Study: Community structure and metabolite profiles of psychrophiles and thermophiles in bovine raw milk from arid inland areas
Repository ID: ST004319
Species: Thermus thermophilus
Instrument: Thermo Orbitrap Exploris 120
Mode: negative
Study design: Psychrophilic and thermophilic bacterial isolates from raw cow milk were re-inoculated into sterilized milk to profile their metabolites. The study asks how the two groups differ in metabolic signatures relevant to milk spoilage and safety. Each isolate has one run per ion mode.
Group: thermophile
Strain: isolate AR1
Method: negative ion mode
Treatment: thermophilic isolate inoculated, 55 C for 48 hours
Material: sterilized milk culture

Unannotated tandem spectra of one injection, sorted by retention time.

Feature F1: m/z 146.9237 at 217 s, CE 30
'118.9666' '999', '44.9984' '642', '102.9342' '486', '44.9471' '436', '43.9688' '344', '41.0165' '330'

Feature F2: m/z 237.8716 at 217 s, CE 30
'237.8728' '999', '167.9343' '920', '64.0404' '879', '116.9289' '718', '50.0287' '675'

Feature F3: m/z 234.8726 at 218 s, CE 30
'234.8732' '999', '51.5321' '308', '53.1396' '283', '81.3902' '275', '78.3614' '274', '94.2184' '258', '177.3271' '250', '64.6230' '231'

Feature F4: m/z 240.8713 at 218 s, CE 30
'240.8710' '999', '63.8700' '160', '122.9312' '156', '62.4381' '154', '69.8815' '140'

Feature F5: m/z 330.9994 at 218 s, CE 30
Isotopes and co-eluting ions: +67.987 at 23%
'284.9963' '999', '65.3264' '950', '256.4137' '929', '118.1051' '806', '132.8086' '778', '73.5819' '756', '71.7477' '751'

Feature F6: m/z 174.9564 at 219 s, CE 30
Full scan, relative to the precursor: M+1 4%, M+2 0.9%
'146.9616' '999', '44.9984' '214', '174.9565' '87', '118.9665' '87', '130.0597' '53', '112.0488' '43', '130.0232' '20'

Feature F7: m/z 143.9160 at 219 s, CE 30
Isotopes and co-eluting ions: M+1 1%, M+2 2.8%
'99.9261' '999', '143.9164' '264', '124.7874' '46', '107.2126' '44', '96.8506' '44'

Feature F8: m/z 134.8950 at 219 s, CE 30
'134.8951' '999', '134.0481' '87', '135.0316' '79', '135.0443' '46'

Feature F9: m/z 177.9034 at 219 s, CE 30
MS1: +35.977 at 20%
'177.9028' '999', '81.8052' '549', '46.7855' '544', '173.2023' '501', '67.1389' '485', '74.7046' '477'

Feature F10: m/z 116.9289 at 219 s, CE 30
'116.9289' '999', '99.9261' '22', '73.0297' '15'

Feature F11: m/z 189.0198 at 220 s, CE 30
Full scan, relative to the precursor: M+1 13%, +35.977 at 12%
'189.0186' '999', '70.7777' '459', '43.0495' '427'

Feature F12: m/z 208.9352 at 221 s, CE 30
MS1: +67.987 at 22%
'179.1385' '999', '100.0623' '926'

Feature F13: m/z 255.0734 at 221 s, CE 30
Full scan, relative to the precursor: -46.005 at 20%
'62.6745' '999', '96.1415' '998', '68.1439' '961', '136.4654' '924', '51.1082' '912', '77.4279' '899'

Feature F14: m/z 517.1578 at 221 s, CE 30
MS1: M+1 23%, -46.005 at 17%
'159.0459' '999', '339.1118' '396', '216.1197' '323', '91.1145' '266', '311.9949' '249', '228.2495' '247'

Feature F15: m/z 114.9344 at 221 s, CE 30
'114.9345' '999', '40.0155' '80', '98.0711' '76'

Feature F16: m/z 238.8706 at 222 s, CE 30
'238.8707' '999', '51.0483' '294', '53.9054' '294', '104.0169' '280'

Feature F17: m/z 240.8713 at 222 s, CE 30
'240.8715' '999', '180.7438' '235', '153.4492' '202', '148.2875' '196', '111.8803' '188', '55.8789' '175'

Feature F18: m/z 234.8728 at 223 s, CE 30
'234.8731' '999', '106.0692' '476', '105.0649' '446', '114.6929' '446', '116.7596' '432', '97.7342' '339'

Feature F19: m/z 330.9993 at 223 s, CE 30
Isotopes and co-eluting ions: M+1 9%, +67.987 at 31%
'79.9101' '999', '72.1776' '920', '172.6586' '911', '137.7931' '860', '56.6394' '764'

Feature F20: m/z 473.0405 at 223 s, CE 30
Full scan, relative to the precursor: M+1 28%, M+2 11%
'116.9290' '999', '174.4038' '690', '87.6610' '671', '90.3678' '661', '224.6997' '661', '184.5333' '659', '52.4978' '639', '97.7292' '631', '57.6227' '593'

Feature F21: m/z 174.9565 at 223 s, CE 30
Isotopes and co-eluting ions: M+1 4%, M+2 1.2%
'146.9616' '999', '44.9984' '215', '118.9667' '85', '174.9567' '84', '130.0596' '50', '112.0489' '42'

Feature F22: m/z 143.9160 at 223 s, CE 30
'99.9261' '999', '143.9165' '280', '65.0208' '51', '62.0564' '51', '82.9693' '50'

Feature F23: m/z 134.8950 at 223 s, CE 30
'134.8951' '999', '41.8507' '35', '107.1832' '34', '48.4305' '33', '54.3390' '33'

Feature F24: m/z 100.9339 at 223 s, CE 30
'73.0297' '999', '100.9341' '905', '59.0141' '363', '57.0348' '200'

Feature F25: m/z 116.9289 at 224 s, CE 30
'116.9289' '999', '99.9261' '20', '73.0297' '14'

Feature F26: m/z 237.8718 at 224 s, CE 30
'237.8721' '999', '132.4728' '279', '222.6655' '266', '110.0422' '251', '209.7997' '239'

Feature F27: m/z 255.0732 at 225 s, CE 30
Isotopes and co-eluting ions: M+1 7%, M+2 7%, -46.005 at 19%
'75.9790' '999', '55.7240' '978', '74.0128' '905'

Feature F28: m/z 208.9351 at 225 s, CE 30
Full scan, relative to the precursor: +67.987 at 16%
'70.1289' '999', '57.9470' '994', '112.0127' '771'

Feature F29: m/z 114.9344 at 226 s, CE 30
'114.9344' '999', '71.0140' '49', '102.9891' '39', '59.0139' '30', '71.0506' '30'

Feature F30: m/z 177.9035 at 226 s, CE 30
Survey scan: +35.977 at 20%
'177.9036' '999', '82.1105' '337', '55.9924' '335', '49.0275' '334'

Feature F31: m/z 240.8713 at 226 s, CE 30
'240.8717' '999', '71.7210' '183', '52.1517' '162', '137.5297' '151', '215.7444' '146', '62.4321' '144', '210.8869' '137', '85.1867' '132'

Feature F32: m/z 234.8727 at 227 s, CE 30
'234.8746' '999', '56.9571' '412', '127.2904' '395', '57.6321' '375', '81.7251' '370'

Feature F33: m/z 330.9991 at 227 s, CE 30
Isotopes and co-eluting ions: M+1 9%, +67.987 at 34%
'150.8994' '999', '116.9683' '994', '270.9968' '982', '154.8288' '921', '166.8172' '885', '68.9342' '884', '110.0398' '878', '123.8594' '873', '54.9044' '859', '89.9337' '850', '123.9812' '849', '60.0045' '847', '98.0310' '847', '328.8138' '830'

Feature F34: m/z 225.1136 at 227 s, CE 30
'148.8118' '999', '83.5926' '972', '75.4388' '947'

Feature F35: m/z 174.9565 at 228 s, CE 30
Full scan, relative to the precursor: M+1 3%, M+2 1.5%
'146.9616' '999', '44.9983' '194', '174.9565' '85', '118.9665' '81', '130.0597' '48', '112.0489' '38'

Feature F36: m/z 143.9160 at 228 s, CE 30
'99.9261' '999', '143.9160' '371', '44.0014' '77', '52.0139' '68'

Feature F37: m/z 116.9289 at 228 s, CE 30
'116.9289' '999', '99.9260' '18', '73.0297' '14'

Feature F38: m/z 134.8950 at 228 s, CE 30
'134.8950' '999', '134.0479' '74', '134.8667' '41', '135.0449' '40'

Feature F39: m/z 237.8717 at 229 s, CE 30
'237.8729' '999', '85.3633' '348', '71.1125' '336', '67.3409' '322', '213.9838' '306', '102.3026' '300', '83.2649' '284', '80.2960' '277', '79.4066' '276'

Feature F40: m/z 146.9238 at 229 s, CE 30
'118.9670' '999', '102.9339' '841', '48.7398' '462', '47.1705' '452'

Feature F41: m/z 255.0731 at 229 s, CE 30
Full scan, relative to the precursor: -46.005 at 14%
'237.8703' '999', '60.9045' '410'

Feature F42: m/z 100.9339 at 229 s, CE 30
'100.9338' '999', '73.0298' '676', '57.0348' '252', '59.0140' '236'

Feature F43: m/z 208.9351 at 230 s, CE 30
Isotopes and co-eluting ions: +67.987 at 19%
'138.1306' '999', '74.3828' '898', '61.0909' '888', '94.2748' '837'

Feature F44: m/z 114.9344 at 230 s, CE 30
'114.9345' '999', '102.9889' '42', '71.0141' '42', '59.0140' '39', '71.0504' '36', '97.9319' '21'

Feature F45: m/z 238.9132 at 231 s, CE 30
'194.9064' '999', '98.0251' '736', '96.9503' '682'

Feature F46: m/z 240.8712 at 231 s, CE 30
'240.8722' '999', '93.0972' '189', '154.9512' '182'

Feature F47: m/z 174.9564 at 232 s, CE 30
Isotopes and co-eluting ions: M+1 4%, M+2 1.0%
'146.9616' '999', '44.9983' '208', '174.9562' '90', '118.9667' '81', '130.0594' '54', '112.0490' '40', '129.0561' '20'

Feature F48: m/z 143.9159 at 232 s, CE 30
'99.9261' '999', '143.9158' '237', '63.0033' '40'

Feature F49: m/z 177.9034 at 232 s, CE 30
'159.0453' '999', '175.0406' '443', '177.9040' '118', '160.0483' '81', '66.9766' '48', '83.0955' '46'

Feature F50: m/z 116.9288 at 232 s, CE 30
'116.9288' '999', '99.9260' '20', '73.0297' '13'

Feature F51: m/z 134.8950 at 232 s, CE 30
'134.8951' '999', '75.1104' '33', '43.9365' '28'

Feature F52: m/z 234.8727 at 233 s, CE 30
'234.8733' '999'

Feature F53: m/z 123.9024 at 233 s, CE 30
'123.9023' '999', '119.1196' '161', '46.9816' '155'

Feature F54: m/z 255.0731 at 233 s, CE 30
'237.8717' '999'

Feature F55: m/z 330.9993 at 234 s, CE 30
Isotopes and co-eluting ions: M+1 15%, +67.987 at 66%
'254.2389' '999', '76.3890' '919', '179.9896' '902', '93.5345' '885', '73.8177' '873', '74.1489' '799'

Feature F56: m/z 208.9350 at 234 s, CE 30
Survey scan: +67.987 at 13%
'49.9019' '999', '80.5940' '828', '206.2623' '788', '124.3137' '779', '66.2017' '776', '53.8239' '737'

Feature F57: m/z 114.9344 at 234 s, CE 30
'114.9344' '999', '102.9890' '44', '71.0504' '44', '71.0140' '42', '59.0139' '37', '84.9758' '26', '97.9317' '22', '44.9984' '19', '43.0661' '16'

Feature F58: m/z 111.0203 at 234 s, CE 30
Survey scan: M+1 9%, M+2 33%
'111.0200' '999', '41.9986' '443', '73.9655' '206', '86.9686' '160'

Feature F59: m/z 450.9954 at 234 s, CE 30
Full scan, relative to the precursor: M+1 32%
'450.9953' '999', '216.0329' '807', '299.7150' '734', '56.9998' '699', '61.0925' '695'

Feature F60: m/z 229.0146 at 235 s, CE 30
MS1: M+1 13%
'229.0139' '999', '54.3440' '222', '141.9652' '212', '82.6699' '207', '65.6939' '204', '109.3196' '199', '73.6859' '198'
